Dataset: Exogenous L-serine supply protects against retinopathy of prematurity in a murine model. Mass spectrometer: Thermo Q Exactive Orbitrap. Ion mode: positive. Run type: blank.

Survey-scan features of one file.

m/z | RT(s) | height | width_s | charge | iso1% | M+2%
147.0759 | 158 | 1.9e4 | 15 | - | - | -
194.1030 | 158 | 1.9e4 | 19 | - | - | -
155.0811 | 158 | 1.8e4 | 8 | - | - | -
185.1026 | 158 | 1.7e4 | 8 | - | - | -
182.1031 | 158 | 1.7e4 | 7 | - | - | -
71.0609 | 158 | 1.7e4 | 12 | - | - | -
209.1025 | 158 | 1.7e4 | 12 | - | - | -
160.0711 | 158 | 1.7e4 | 8 | - | - | -
199.0819 | 158 | 1.5e4 | 7 | - | - | -
172.1075 | 158 | 1.4e4 | 7 | - | - | -
159.0759 | 158 | 1.2e4 | 8 | - | - | -
141.1019 | 158 | 1.2e4 | 29 | - | - | -
85.0513 | 158 | 1.2e4 | 11 | - | - | -
224.1134 | 158 | 1.2e4 | 11 | - | - | -
210.0978 | 158 | 1.1e4 | 11 | - | - | -
156.1127 | 158 | 1.1e4 | 5 | - | - | -
211.1182 | 158 | 1.1e4 | 10 | - | - | -
152.0927 | 158 | 1.0e4 | 15 | - | - | -
198.0978 | 158 | 9.8e3 | 8 | - | - | -
211.0817 | 158 | 9.7e3 | 22 | - | - | -
180.0762 | 158 | 9.5e3 | 12 | - | - | -
236.1133 | 158 | 9.5e3 | 29 | - | - | -
138.0771 | 158 | 9.3e3 | 12 | - | - | -
192.0873 | 158 | 9.0e3 | 15 | - | - | -
177.1130 | 158 | 8.5e3 | 15 | - | - | -
157.0604 | 158 | 7.6e3 | 12 | - | - | -
194.0918 | 158 | 6.5e3 | 22 | - | - | -
176.0926 | 159 | 1.1e4 | 27 | - | - | -
372.1493 | 159 | 7.1e3 | 36 | - | - | -
123.0745 | 161 | 8.8e3 | 28 | - | - | -
170.0642 | 162 | 9.1e3 | 155 | - | - | -
554.1745 | 164 | 3.3e4 | 11 | - | - | -
628.1934 | 164 | 2.7e4 | 11 | 1 | 61 | -
702.2124 | 164 | 2.2e4 | 10 | - | - | -
703.2133 | 164 | 1.6e4 | 7 | - | - | -
467.1175 | 164 | 1.2e4 | 7 | - | - | -
230.0491 | 164 | 9.5e3 | 143 | - | - | -
204.0431 | 164 | 6.5e3 | 36 | - | - | -
473.1014 | 165 | 3.3e4 | 8 | - | - | -
445.1186 | 165 | 2.3e4 | 12 | - | - | -
